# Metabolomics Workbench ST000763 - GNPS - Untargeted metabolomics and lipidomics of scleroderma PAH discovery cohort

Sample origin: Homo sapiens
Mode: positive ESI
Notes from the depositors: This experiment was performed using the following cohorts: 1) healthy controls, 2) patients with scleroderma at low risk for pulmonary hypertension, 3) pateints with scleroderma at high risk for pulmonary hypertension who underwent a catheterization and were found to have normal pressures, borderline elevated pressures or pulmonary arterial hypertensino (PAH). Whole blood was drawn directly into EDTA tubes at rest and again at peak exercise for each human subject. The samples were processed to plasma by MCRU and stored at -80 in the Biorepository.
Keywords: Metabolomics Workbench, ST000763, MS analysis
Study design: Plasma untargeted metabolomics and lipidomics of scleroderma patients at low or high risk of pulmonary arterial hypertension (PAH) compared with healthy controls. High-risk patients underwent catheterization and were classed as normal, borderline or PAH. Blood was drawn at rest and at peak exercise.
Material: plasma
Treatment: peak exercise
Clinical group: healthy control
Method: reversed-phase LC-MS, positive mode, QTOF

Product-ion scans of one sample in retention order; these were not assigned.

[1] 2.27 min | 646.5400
{"peak_list": [[646.541,100],[611.485,2],[588.399,2],[586.394,8],[586.290,2],[564.344,2],[547.441,2],[184.075,2],[116.105,3],[100.113,11]]}

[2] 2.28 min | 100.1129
{"peak_list": [[100.114,59],[83.087,71],[55.058,100]]}

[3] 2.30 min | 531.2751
{"peak_list": [[531.276,100],[472.306,6],[411.179,7],[397.204,8],[307.115,4],[279.120,2],[263.127,6],[235.148,3],[133.066,9],[119.086,42]]}

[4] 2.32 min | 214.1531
{"peak_list": [[214.155,100],[197.128,87],[197.092,13],[172.990,14],[172.106,9],[155.084,42],[127.087,55],[113.950,6],[113.037,41],[85.043,27]]}

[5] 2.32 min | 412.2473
{"peak_list": [[412.249,78],[395.172,6],[325.287,4],[313.145,11],[100.114,100],[88.112,5],[83.085,9],[55.058,4]]}

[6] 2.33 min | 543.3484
{"peak_list": [[543.343,100],[526.434,2],[513.807,7],[506.359,11],[459.213,3],[447.218,2],[341.306,2],[329.206,3],[104.107,6],[59.062,2]]}

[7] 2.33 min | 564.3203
{"peak_list": [[564.326,100],[547.434,7],[529.425,6],[505.254,7],[465.220,10],[331.146,38],[237.165,5],[235.148,27],[223.148,4],[220.124,5]]}

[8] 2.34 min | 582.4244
{"peak_list": [[582.424,14],[524.371,100],[506.360,7],[184.073,10]]}

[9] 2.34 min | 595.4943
{"peak_list": [[595.500,98],[577.483,100],[560.473,25],[559.471,59],[435.348,17],[405.370,8],[391.358,18],[375.364,5],[279.232,10],[100.114,6]]}

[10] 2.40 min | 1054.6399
{"peak_list": [[1054.639,15],[524.371,100]]}

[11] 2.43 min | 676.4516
{"peak_list": [[676.455,100],[640.464,1],[616.177,11],[435.169,2],[184.073,19],[100.113,2]]}

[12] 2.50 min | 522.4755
{"peak_list": [[522.472,100],[505.401,9],[505.234,12],[504.412,19],[504.346,12],[486.398,11],[379.097,19],[378.090,14],[184.074,25],[88.113,35]]}

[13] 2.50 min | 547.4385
{"peak_list": [[547.431,100],[529.427,20],[511.423,4],[488.280,36],[487.306,9],[487.272,7],[433.325,4],[417.309,3],[415.332,2],[395.299,3]]}

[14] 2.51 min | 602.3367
{"peak_list": [[602.338,100],[542.353,2],[541.227,6],[532.269,2],[503.259,2],[433.155,30],[377.094,6],[321.036,2],[245.007,1],[100.112,11]]}

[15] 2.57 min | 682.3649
{"peak_list": [[682.362,100],[637.305,24],[581.240,13],[525.180,3]]}

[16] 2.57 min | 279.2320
{"peak_list": [[279.234,28],[219.092,17],[219.055,18],[219.019,6],[205.085,5],[201.044,40],[159.032,73],[158.996,55],[149.024,55],[98.976,100]]}

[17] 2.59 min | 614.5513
{"peak_list": [[597.504,67],[579.496,100],[561.486,54],[419.348,5],[317.270,32],[299.261,10],[281.247,47],[280.233,7],[263.237,11],[245.226,6]]}

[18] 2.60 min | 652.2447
{"peak_list": [[635.328,5],[635.290,100],[579.224,7],[184.073,14]]}

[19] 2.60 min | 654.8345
{"peak_list": [[638.310,96],[637.305,100],[582.248,30],[581.244,53],[526.185,7],[525.182,16],[393.088,5],[337.025,6]]}

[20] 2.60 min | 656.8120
{"peak_list": [[656.811,32],[654.334,14],[640.316,32],[639.311,100],[637.307,96],[584.253,8],[583.248,38],[582.246,9],[581.242,30],[527.185,8]]}

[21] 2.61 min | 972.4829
{"peak_list": [[972.480,24],[654.332,36],[638.312,12],[637.305,100],[581.243,17]]}

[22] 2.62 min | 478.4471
{"peak_list": [[478.445,81],[461.288,7],[443.329,8],[442.376,4],[415.357,12],[88.113,100],[88.080,11]]}

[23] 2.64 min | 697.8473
{"peak_list": [[697.851,7],[660.286,4],[659.288,55],[638.311,100],[637.304,81],[582.247,22],[581.245,29],[525.181,6]]}

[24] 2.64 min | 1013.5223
{"peak_list": [[1013.519,38],[974.929,7],[737.415,9],[736.410,100],[654.332,28],[638.305,8],[637.305,99],[581.243,11]]}

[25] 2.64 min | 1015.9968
{"peak_list": [[1015.996,84],[738.414,5],[737.418,12],[736.409,100],[660.288,5],[659.288,99],[638.304,7],[637.308,5]]}

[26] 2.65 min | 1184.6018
{"peak_list": [[1184.599,49],[654.329,5],[637.306,12],[548.302,9],[531.275,100],[397.202,6]]}

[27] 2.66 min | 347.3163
{"peak_list": [[330.082,30],[330.004,30],[264.168,27],[200.174,24],[151.095,100],[139.115,10],[139.006,10],[138.137,10],[133.087,19],[98.986,38]]}

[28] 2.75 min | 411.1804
{"peak_list": [[411.180,100],[394.240,12],[312.208,8],[310.216,8],[310.195,19],[310.153,13],[288.901,8],[133.065,69],[105.072,8],[100.108,15]]}

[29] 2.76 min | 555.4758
{"peak_list": [[555.472,100],[538.436,2],[537.480,1],[520.460,2],[420.180,1],[100.114,1],[59.063,15]]}

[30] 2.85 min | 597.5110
{"peak_list": [[579.499,90],[562.492,68],[561.489,37],[544.370,33],[404.361,100],[403.356,26],[317.270,50],[299.259,20],[281.248,79],[100.114,25]]}
